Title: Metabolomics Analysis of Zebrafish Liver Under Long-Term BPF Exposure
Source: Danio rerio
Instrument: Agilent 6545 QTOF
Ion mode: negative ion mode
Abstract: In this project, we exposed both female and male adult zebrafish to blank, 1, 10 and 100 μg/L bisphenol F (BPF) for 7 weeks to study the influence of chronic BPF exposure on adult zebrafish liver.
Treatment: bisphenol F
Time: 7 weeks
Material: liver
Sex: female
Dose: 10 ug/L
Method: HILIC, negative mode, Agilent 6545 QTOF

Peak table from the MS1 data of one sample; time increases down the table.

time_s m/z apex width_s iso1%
243 966.0 2.7e2 13 -
248 242.1 3.8e2 8 -
249 188.1 3.3e2 5 -
250 87.0 2.7e2 7 -
251 470.2 3.5e2 5 -
258 446.1 3.9e2 8 -
260 346.1 3.5e2 12 -
270 141.0 3.2e2 35 -
270 89.0 2.5e2 7 -
271 277.0 3.7e2 5 -
271 336.1 3.5e2 14 -
277 99.0 3.3e2 6 -
278 173.0 3.3e2 4 -
282 89.0 3.3e2 12 -
283 157.1 3.2e2 11 -
287 87.0 3.8e2 7 -
287 258.9 2.9e2 9 -
289 209.0 3.8e2 10 -
289 138.0 3.2e2 9 -
290 101.0 3.2e2 39 -
295 165.0 3.8e2 21 -
295 312.9 3.4e2 5 -
296 248.1 3.4e2 5 -
300 157.1 3.2e2 11 -
301 143.1 3.6e2 6 -
301 111.0 3.3e2 18 -
304 309.0 3.3e2 4 -
305 312.0 3.7e2 6 -
306 174.0 3.7e2 20 -
306 292.1 3.2e2 8 -
307 229.1 3.2e2 12 -
309 220.1 3.9e2 8 -
311 81.0 2.9e2 7 -
312 187.1 3.6e2 5 -
312 189.0 3.0e2 15 -
313 305.0 3.8e2 4 -
314 272.9 3.9e2 28 -
314 310.9 3.2e2 8 -
315 111.0 3.2e2 19 -
316 116.0 3.3e2 8 -
319 212.1 3.9e2 7 -
320 140.1 3.3e2 30 -
321 85.0 2.6e2 7 -
326 335.0 3.8e2 6 -
327 101.0 3.9e2 86 -
327 145.0 3.5e2 23 -
328 190.0 3.7e2 17 -
329 185.0 3.6e2 5 -
337 85.0 2.5e2 11 -
341 141.0 3.0e2 14 -
342 173.0 3.1e2 24 -
343 455.1 3.9e2 6 -
343 158.0 3.0e2 5 -
344 173.1 3.2e2 5 -
345 190.0 3.5e2 12 -
347 229.0 3.2e2 11 -
348 354.1 3.3e2 7 -
349 311.2 3.2e2 9 -
350 237.1 3.2e2 9 -
350 154.9 3.1e2 6 -
351 111.0 3.6e2 17 -
351 187.1 2.7e2 9 -
352 360.0 3.6e2 14 -
352 157.1 3.3e2 54 -
352 417.2 2.7e2 7 -
353 107.0 3.8e2 8 -
353 353.1 3.6e2 16 -
353 473.2 3.2e2 12 -
375 157.1 3.2e2 9 -
377 196.0 3.2e2 8 -
381 560.9 3.2e2 23 -
382 155.0 3.1e2 4 -
383 306.1 3.6e2 7 -
383 85.0 2.6e2 6 -
384 292.1 3.2e2 4 -
385 157.1 3.4e2 11 -
385 121.0 3.1e2 27 -
385 125.0 3.0e2 5 -
387 365.1 2.9e2 8 -
390 167.0 3.5e2 10 -
391 114.0 3.5e2 5 -
391 85.0 2.9e2 5 -
392 293.2 3.6e2 21 -
392 305.0 3.4e2 6 -
395 263.1 3.7e2 22 -
397 446.1 3.6e2 7 -
397 157.1 2.9e2 7 -
400 103.0 2.8e2 9 -
406 635.1 3.8e2 5 -
409 969.2 2.8e2 5 -
410 809.2 3.5e2 5 -
410 342.1 3.1e2 9 -
410 446.1 3.0e2 7 -
411 267.1 3.0e2 8 -
413 516.2 3.5e2 4 -
414 157.1 3.0e2 30 -
415 204.1 3.7e2 6 -
415 87.0 3.4e2 8 -
417 213.1 3.8e2 4 -
426 162.0 2.4e2 5 -
